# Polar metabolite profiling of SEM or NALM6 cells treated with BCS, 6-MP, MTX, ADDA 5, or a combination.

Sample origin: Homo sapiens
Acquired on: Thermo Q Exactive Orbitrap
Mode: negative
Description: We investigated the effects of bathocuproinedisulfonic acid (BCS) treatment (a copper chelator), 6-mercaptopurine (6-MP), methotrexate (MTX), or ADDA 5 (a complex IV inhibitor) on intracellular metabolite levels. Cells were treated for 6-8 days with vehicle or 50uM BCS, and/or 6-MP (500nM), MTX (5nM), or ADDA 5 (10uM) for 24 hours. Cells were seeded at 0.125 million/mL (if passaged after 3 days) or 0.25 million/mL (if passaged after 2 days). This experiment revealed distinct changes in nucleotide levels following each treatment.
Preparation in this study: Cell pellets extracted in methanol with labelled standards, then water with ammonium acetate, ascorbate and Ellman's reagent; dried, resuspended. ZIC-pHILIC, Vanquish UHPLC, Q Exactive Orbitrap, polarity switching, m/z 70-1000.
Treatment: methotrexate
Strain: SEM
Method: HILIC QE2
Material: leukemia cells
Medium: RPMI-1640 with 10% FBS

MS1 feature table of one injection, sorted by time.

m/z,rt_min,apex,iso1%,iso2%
152.982,10.24,5.5e5,-,-
457.056,10.24,3.9e5,-,-
346.056,10.24,3.1e5,-,-
258.039,10.24,2.0e5,-,-
481.040,10.26,3.2e5,41,-
584.125,10.27,6.0e5,-,-
128.000,10.27,5.6e5,-,-
129.059,10.27,4.8e5,-,-
465.089,10.27,4.7e5,-,-
347.043,10.27,4.1e5,-,-
122.992,10.27,1.9e5,-,-
207.052,10.27,1.8e5,-,-
89.024,10.29,2.7e6,-,-
147.078,10.29,6.4e5,-,-
191.090,10.29,4.9e5,-,-
365.054,10.29,4.3e5,-,-
100.988,10.29,3.2e5,-,-
820.087,10.29,1.7e5,-,-
302.534,10.32,1.8e6,9,-
227.962,10.32,1.1e6,-,-
566.114,10.32,4.4e5,-,-
217.036,10.32,4.1e5,-,-
155.001,10.32,4.1e5,-,-
602.135,10.32,4.1e5,26,-
251.018,10.32,3.8e5,-,-
341.975,10.32,2.9e5,-,-
216.020,10.32,2.8e5,-,-
361.018,10.32,2.7e5,-,-
279.948,10.32,1.9e5,-,-
426.070,10.32,1.8e5,-,-
284.268,10.32,1.8e5,-,-
443.014,10.34,1.5e6,16,-
411.048,10.34,1.1e6,14,-
129.025,10.34,8.0e5,-,-
599.020,10.34,7.6e5,28,-
129.016,10.34,7.6e5,-,-
382.966,10.34,5.9e5,-,-
635.043,10.34,5.8e5,-,-
385.052,10.34,4.9e5,-,-
299.039,10.34,3.6e5,-,-
199.171,10.34,2.2e5,-,-
293.176,10.34,2.1e5,-,-
233.007,10.34,2.1e5,-,-
585.128,10.34,2.1e5,17,-
628.059,10.34,1.8e5,-,-
548.110,10.34,1.8e5,-,-
653.053,10.34,1.7e5,-,-
425.004,10.36,1.5e6,20,-
183.972,10.36,2.0e6,7,-
423.040,10.36,1.1e6,-,-
73.029,10.36,1.0e6,-,-
208.047,10.36,6.4e5,-,-
86.033,10.36,5.6e5,-,-
613.142,10.36,4.2e5,-,-
502.981,10.36,3.0e5,-,-
193.036,10.36,3.0e5,-,-
583.061,10.36,2.5e5,-,-
263.017,10.36,2.4e5,-,-
409.015,10.36,1.9e5,-,-
277.936,10.36,1.8e5,-,-
602.075,10.36,1.8e5,-,-
94.030,10.36,1.8e5,-,-
240.052,10.36,1.8e5,-,-
131.000,10.39,1.9e6,-,-
341.073,10.39,1.5e6,12,-
441.050,10.39,9.5e5,-,-
103.004,10.39,7.7e5,-,-
428.950,10.39,7.1e5,20,-
343.029,10.39,6.9e5,17,-
86.001,10.39,4.3e5,-,-
377.034,10.39,3.7e5,-,-
155.000,10.39,3.4e5,-,-
586.994,10.39,1.9e5,-,-
317.050,10.39,1.7e5,-,-
512.090,10.41,2.9e5,14,-
617.032,10.41,8.9e5,39,-
211.035,10.41,8.1e5,-,-
100.012,10.41,7.8e5,-,-
161.010,10.41,6.4e5,-,-
281.028,10.41,5.9e5,19,-
217.017,10.41,5.5e5,-,-
382.063,10.41,5.2e5,41,-
601.071,10.41,4.5e5,-,-
191.093,10.41,4.3e5,-,-
530.100,10.41,3.8e5,24,-
461.025,10.41,3.8e5,8,-
755.079,10.41,3.3e5,-,-
319.079,10.41,2.0e5,-,-
258.062,10.41,1.8e5,-,-
619.083,10.41,1.7e5,-,-
558.096,10.43,2.6e5,42,-
147.026,10.44,9.6e5,-,-
129.016,10.44,6.0e5,-,-
405.029,10.44,6.0e5,-,-
361.040,10.44,4.7e5,22,-
89.013,10.44,4.2e5,-,-
520.991,10.44,4.0e5,-,-
84.017,10.44,3.3e5,-,-
205.000,10.44,2.5e5,-,-
301.018,10.44,2.2e5,-,-
576.107,10.44,2.0e5,-,-
539.002,10.44,1.8e5,-,-
294.083,10.46,1.3e6,14,-
366.068,10.46,1.2e6,15,-
504.009,10.46,5.0e5,-,-
112.990,10.46,3.3e5,-,-
276.073,10.46,2.8e5,-,-
216.052,10.46,2.3e5,-,-
289.068,10.46,2.2e5,-,-
204.052,10.46,2.1e5,-,-
234.062,10.46,1.9e5,-,-
119.000,10.49,3.9e5,-,-
191.090,10.49,3.3e5,-,-
381.049,10.49,3.2e5,-,-
417.053,10.51,1.1e6,-,-
399.042,10.51,1.1e6,-,-
368.009,10.51,5.0e5,12,-
615.017,10.51,4.4e5,14,-
129.060,10.51,4.0e5,-,-
170.047,10.51,3.7e5,-,-
185.988,10.51,2.0e5,-,-
183.031,10.51,1.7e5,-,-
338.073,10.53,3.0e5,-,-
440.998,10.53,6.7e5,-,-
146.985,10.53,3.4e5,-,-
157.015,10.53,2.0e5,-,-
190.952,10.53,2.0e5,-,-
406.032,10.56,2.4e6,-,-
424.042,10.56,2.1e6,-,-
184.026,10.56,1.1e6,-,-
201.005,10.56,1.0e6,-,-
119.000,10.56,5.4e5,-,-
421.024,10.56,3.9e5,-,-
520.004,10.56,3.1e5,10,-
418.056,10.56,2.2e5,-,-
77.013,10.56,2.0e5,-,-
74.991,10.56,1.9e5,-,-
166.016,10.58,5.6e5,-,-
72.993,10.58,5.5e5,-,-
140.037,10.58,5.0e5,-,-
189.022,10.58,4.3e5,-,-
233.012,10.58,3.4e5,-,-
438.022,10.58,2.4e5,40,-
81.046,10.58,1.9e5,-,-
213.079,10.58,1.8e5,-,-
416.040,10.60,4.8e5,31,-
228.997,10.61,1.2e6,8,-
190.073,10.61,3.1e5,-,-
260.041,10.61,2.1e5,-,-
325.078,10.63,2.4e5,8,-
596.073,10.63,2.3e5,34,-
598.104,10.63,2.1e5,-,-
209.020,10.63,4.8e5,-,-
438.983,10.63,4.3e5,17,-
154.982,10.63,4.0e5,-,-
574.091,10.63,3.3e5,-,-
163.019,10.63,2.2e5,-,-
185.007,10.63,1.8e5,-,-
437.019,10.65,1.8e6,-,-
459.001,10.65,4.2e5,-,-
453.994,10.66,4.1e5,20,-
456.993,10.66,2.3e5,11,-
232.047,10.71,1.7e5,-,-
382.063,10.73,5.9e5,-,-
364.053,10.73,2.3e5,-,-
261.109,10.73,1.7e5,-,-
302.052,10.76,2.6e6,14,-
323.062,10.76,8.0e5,14,-
333.060,10.76,6.0e5,10,-
379.966,10.78,4.7e5,-,-
259.022,10.78,2.0e5,-,-
578.961,10.81,2.4e6,26,14
335.976,10.82,5.2e5,-,-
395.063,10.82,2.0e5,-,-
80.965,10.83,7.4e5,-,-
453.089,10.83,2.8e5,-,-
369.032,10.83,2.6e5,-,-
407.083,10.83,2.2e5,-,-
385.063,10.83,1.9e5,-,-
382.064,10.85,2.8e6,-,-
363.069,10.85,1.1e6,-,-
338.074,10.85,1.0e6,-,-
364.053,10.85,1.0e6,32,6
426.058,10.85,8.1e5,-,-
362.085,10.85,5.6e5,-,-
291.084,10.85,5.3e5,-,-
361.023,10.85,5.2e5,12,-
292.068,10.85,5.0e5,11,-
319.079,10.85,4.7e5,17,-
337.090,10.85,4.1e5,-,-
375.038,10.85,2.3e5,-,-
290.100,10.85,2.2e5,-,-
425.005,10.85,1.8e5,-,-
582.080,10.85,1.7e5,-,-
161.047,10.85,1.8e6,6,-
376.021,10.85,7.6e5,-,-
125.026,10.85,3.3e5,-,-
198.987,10.85,2.8e5,-,-
141.021,10.85,2.8e5,-,-
203.001,10.85,1.9e5,-,-
394.032,10.87,7.8e5,-,-
318.015,10.87,2.4e5,-,-
349.022,10.88,1.0e6,-,-
319.012,10.88,1.0e6,10,-
362.006,10.88,8.1e5,-,-
106.024,10.88,6.7e5,-,-
348.026,10.88,2.7e5,-,-
274.076,10.88,1.8e5,-,-
480.983,10.88,1.7e5,-,-
107.025,10.88,1.7e5,-,-
88.988,10.90,5.1e5,-,-
333.028,10.90,4.5e5,-,-
359.007,10.90,2.4e5,17,-
407.009,10.90,1.7e5,-,-
321.027,10.92,1.7e5,-,-
345.058,10.93,8.4e5,10,-
243.063,10.93,6.6e5,-,-
356.063,10.93,2.5e5,-,-
193.036,10.93,2.3e5,-,-
273.073,10.95,1.6e6,-,-
236.042,10.95,2.9e5,-,-
192.052,10.95,1.6e6,7,-
96.970,10.95,1.5e6,-,-
91.022,10.95,4.0e5,-,-
350.073,10.95,3.8e5,12,-
78.959,10.95,3.1e5,-,-
213.052,10.95,1.9e5,-,-
465.089,10.97,1.4e6,19,-
365.037,10.98,6.2e5,13,-
322.078,10.98,2.1e5,-,-
170.995,11.00,8.0e5,-,-
382.063,11.00,2.3e5,-,-
135.058,11.00,2.2e5,-,-
321.047,11.02,9.0e5,-,-
266.088,11.02,4.2e5,-,-
392.016,11.03,1.2e6,-,-
118.016,11.03,2.9e5,-,-
146.011,11.03,2.1e5,-,-
289.033,11.03,2.1e5,-,-
389.017,11.05,3.6e5,14,-
452.050,11.05,2.5e5,23,-
149.010,11.05,2.6e5,-,-
100.040,11.08,6.0e5,-,-
237.026,11.08,2.4e5,-,-
199.171,11.08,1.8e5,-,-
426.983,11.08,1.8e5,-,-
208.047,11.10,2.5e5,-,-
574.091,11.10,1.7e5,-,-
437.019,11.13,1.5e6,16,-
273.025,11.13,2.4e5,-,-
109.042,11.13,2.3e5,-,-
281.464,11.13,2.2e5,-,-
116.037,11.13,1.9e5,-,-
365.084,11.15,1.2e6,13,5
307.048,11.15,1.0e6,-,-
378.037,11.15,3.3e5,-,-
135.026,11.15,2.0e6,-,-
529.956,11.15,9.9e5,-,-
135.024,11.15,7.6e5,-,-
423.053,11.15,6.6e5,27,-
135.021,11.15,5.4e5,-,-
157.013,11.15,5.3e5,-,-
135.042,11.15,5.1e5,-,-
86.025,11.15,2.4e5,-,-
171.140,11.15,2.3e5,-,-
757.967,11.15,1.8e5,-,-
422.999,11.17,3.9e5,-,-
415.037,11.17,1.8e6,-,-
87.009,11.17,1.8e6,-,-
88.988,11.17,1.6e6,-,-
332.063,11.17,6.6e5,-,-
393.905,11.17,2.2e5,-,-
944.008,11.17,2.1e5,-,-
380.036,11.17,2.0e5,-,-
528.960,11.19,1.6e6,-,-
264.474,11.19,6.4e5,-,-
367.487,11.19,6.1e5,35,-
438.983,11.20,1.6e6,17,-
89.024,11.20,1.6e6,-,-
647.006,11.20,1.3e6,30,9
72.993,11.20,6.9e5,-,-
534.970,11.20,6.8e5,21,-
78.959,11.20,6.2e5,-,-
457.996,11.20,5.9e5,-,-
282.020,11.20,4.7e5,-,-
158.926,11.20,2.2e5,-,-
587.980,11.20,2.2e5,36,-
516.974,11.20,2.0e5,46,-
105.758,11.20,1.9e5,-,-
331.494,11.20,1.9e5,-,-
279.053,11.22,9.7e5,-,-
423.249,11.22,2.3e5,-,-
117.021,11.22,1.8e6,-,-
134.049,11.22,1.5e6,-,-
392.904,11.22,1.2e6,-,-
545.969,11.22,4.7e5,-,-
306.052,11.22,3.0e5,-,-
424.055,11.22,2.1e5,-,-
447.992,11.22,2.0e5,-,-
530.960,11.22,1.8e5,-,-
95.980,11.22,1.7e5,-,-
346.056,11.24,1.9e5,-,-
402.996,11.25,8.0e5,-,-
422.993,11.25,5.8e5,-,-
303.036,11.25,3.0e5,10,-
281.051,11.25,2.7e5,-,-
422.788,11.25,2.2e5,-,-
563.936,11.25,1.8e5,39,-
304.982,11.27,5.4e5,-,-
307.067,11.27,2.5e5,-,-
135.036,11.27,2.0e6,-,-
134.989,11.27,1.3e6,-,-
423.047,11.27,4.9e5,-,-
278.057,11.27,3.0e5,-,-
416.040,11.27,1.9e5,-,-
351.038,11.30,1.4e6,12,-
379.033,11.30,1.4e6,-,-
382.063,11.30,8.3e5,-,-
320.063,11.30,5.3e5,-,-
338.073,11.30,5.1e5,5,-
363.069,11.30,5.1e5,-,-
291.083,11.30,4.4e5,-,-
276.073,11.30,3.6e5,-,-
458.040,11.30,3.3e5,21,-
510.091,11.30,2.9e5,-,-
258.062,11.30,2.8e5,-,-
362.085,11.30,2.8e5,-,-
245.971,11.30,2.7e5,-,-
319.078,11.30,2.7e5,-,-
190.037,11.30,2.3e5,-,-
422.792,11.30,2.2e5,-,-
176.021,11.30,2.1e5,-,-
536.070,11.30,2.0e5,-,-
273.073,11.30,1.9e5,-,-
554.081,11.30,1.8e5,-,-
135.026,11.32,1.4e6,-,-
76.970,11.32,4.1e5,-,-
334.041,11.32,3.9e5,-,-
266.052,11.32,3.2e5,-,-
128.000,11.35,1.7e6,-,-
104.036,11.35,3.0e5,-,-
380.064,11.35,2.1e5,-,-
368.009,11.37,1.3e6,17,7
363.038,11.37,4.4e5,21,-
350.042,11.37,4.3e5,-,-
576.031,11.37,2.2e5,-,-
99.009,11.40,6.1e5,-,-
309.047,11.40,3.4e5,17,-
94.981,11.42,2.8e6,-,-
132.032,11.42,1.5e6,-,-
175.037,11.42,1.0e6,-,-
357.970,11.42,8.4e5,-,-
317.015,11.42,3.7e5,-,-
335.074,11.42,3.5e5,18,-
241.012,11.44,5.1e5,11,-
228.997,11.44,7.4e5,11,-
199.171,11.44,2.2e5,-,-
459.001,11.47,3.3e5,-,-
372.004,11.47,3.2e5,20,-
112.990,11.47,2.2e5,-,-
261.949,11.49,9.1e5,8,-
201.053,11.49,8.5e5,-,-
96.960,11.49,6.0e5,-,-
341.073,11.52,8.8e5,14,5
135.073,11.52,4.2e5,-,-
78.959,11.54,2.5e5,-,-
146.019,11.54,2.3e5,-,-
144.032,11.54,1.9e5,-,-
87.009,11.57,1.1e6,-,-
188.021,11.57,7.8e5,-,-
134.990,11.57,3.8e5,-,-
154.976,11.57,3.4e5,-,-
362.997,11.59,2.5e5,-,-
421.043,11.59,9.8e5,-,-
96.960,11.59,8.1e5,-,-
285.073,11.59,7.1e5,13,-
135.026,11.59,6.6e5,-,-
237.026,11.59,4.3e5,-,-
451.073,11.59,3.4e5,-,-
88.004,11.59,3.3e5,-,-
357.047,11.59,1.7e5,-,-
404.028,11.61,1.9e6,14,-
303.084,11.62,1.2e6,13,-
206.031,11.62,8.9e5,-,-
134.047,11.62,6.5e5,-,-
214.017,11.62,2.3e5,-,-
78.959,11.62,2.0e5,-,-
421.055,11.62,1.7e5,-,-
334.011,11.64,1.3e6,-,-
72.993,11.64,4.5e5,-,-
235.046,11.64,3.4e5,-,-
246.991,11.64,2.3e5,-,-
184.987,11.64,2.1e5,-,-
261.966,11.64,1.7e5,-,-
316.012,11.66,1.8e5,-,-
263.022,11.67,5.2e5,10,-
403.032,11.67,4.9e5,-,-
488.051,11.67,3.9e5,25,-
402.011,11.67,2.5e5,14,-
158.011,11.67,2.4e5,-,-
